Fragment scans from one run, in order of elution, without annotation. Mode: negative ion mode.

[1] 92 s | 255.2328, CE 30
61.9873(1%)
99.0077(1%)
154.9466(11%)
172.9573(12%)
176.9286(1%)
194.9395(2%)
236.8956(1%)
255.2330(100%)

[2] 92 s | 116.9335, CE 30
71.0492(4%)
99.9248(15%)
116.9333(100%)

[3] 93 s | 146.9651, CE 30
57.9747(8%)
61.9557(2%)
61.9873(100%)
62.0183(1%)
71.0489(2%)
116.9700(2%)
146.9653(2%)

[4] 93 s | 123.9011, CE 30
79.9563(1%)
123.9012(100%)

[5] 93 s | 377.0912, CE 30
61.9873(71%)
96.9591(46%)
124.0064(7%)
274.8809(100%)
277.8766(10%)
292.8915(84%)
298.1164(8%)
314.8736(18%)
317.8691(11%)
359.8586(7%)

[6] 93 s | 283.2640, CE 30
200.0018(2%)
201.0058(1%)
203.0006(1%)
283.2643(100%)

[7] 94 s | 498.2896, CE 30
497.5715(1%)
498.2899(100%)

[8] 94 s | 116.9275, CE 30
71.0491(2%)
99.9248(10%)
116.9277(100%)

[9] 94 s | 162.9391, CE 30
61.9554(1%)
61.9873(100%)
116.9198(10%)
118.9915(25%)

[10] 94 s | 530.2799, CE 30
61.9873(7%)
85.8843(3%)
124.1435(3%)
224.8874(3%)
226.8514(5%)
261.8591(3%)
267.8102(4%)
477.1678(4%)
502.7795(4%)
530.2797(100%)

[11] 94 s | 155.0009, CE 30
58.9834(2%)
59.0127(100%)
66.0086(1%)
96.9591(6%)
155.0012(10%)

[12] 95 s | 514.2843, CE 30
514.2845(100%)

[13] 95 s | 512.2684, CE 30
512.2687(100%)

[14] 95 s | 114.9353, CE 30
114.8557(2%)
114.9121(1%)
114.9353(100%)
115.0128(1%)
115.0182(1%)

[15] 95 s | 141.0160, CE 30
51.9325(2%)
58.9833(2%)
59.0128(41%)
78.0407(2%)
80.9641(19%)
114.0088(4%)
141.0198(100%)

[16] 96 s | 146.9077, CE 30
57.9745(4%)
61.9872(100%)
146.9075(6%)

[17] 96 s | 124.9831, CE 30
61.9873(100%)
84.0883(15%)

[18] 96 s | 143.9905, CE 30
61.9872(100%)

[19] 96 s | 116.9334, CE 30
71.0491(1%)
99.9248(10%)
116.9335(100%)

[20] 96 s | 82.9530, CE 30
66.9581(4%)
82.9531(100%)

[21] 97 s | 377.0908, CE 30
61.9873(61%)
96.9591(100%)
124.0063(8%)
158.1884(5%)
274.8809(53%)
292.8915(44%)
293.0148(6%)
293.1795(23%)
298.1157(10%)
334.1741(8%)

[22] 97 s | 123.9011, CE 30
79.9562(1%)
123.9011(100%)

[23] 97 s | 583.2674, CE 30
61.9872(3%)
498.2896(100%)
583.2679(6%)

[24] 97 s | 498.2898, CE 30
497.5717(1%)
498.2896(100%)

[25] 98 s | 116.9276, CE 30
71.0491(2%)
99.9248(10%)
116.9278(100%)

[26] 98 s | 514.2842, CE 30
513.5289(1%)
514.2844(100%)

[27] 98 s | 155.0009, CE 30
58.9834(1%)
59.0128(100%)
66.0087(3%)
96.9591(13%)
155.0012(24%)

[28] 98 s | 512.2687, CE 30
512.2687(100%)

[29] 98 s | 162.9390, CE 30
61.9557(1%)
61.9872(100%)
116.9198(12%)
118.9915(17%)

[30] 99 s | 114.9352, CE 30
114.8556(2%)
114.9122(1%)
114.9353(100%)
115.0128(1%)

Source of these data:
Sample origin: Mus musculus
MS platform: Thermo Q Exactive HF-X Orbitrap
Study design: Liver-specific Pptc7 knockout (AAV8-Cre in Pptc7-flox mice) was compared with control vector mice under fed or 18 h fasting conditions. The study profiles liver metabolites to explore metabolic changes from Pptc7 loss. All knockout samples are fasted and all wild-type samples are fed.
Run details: treatment: fed (control); extract: acetonitrile/methanol/water 4/4/2; method: HILIC negative mode; genotype: wild type; material: Liver
Title: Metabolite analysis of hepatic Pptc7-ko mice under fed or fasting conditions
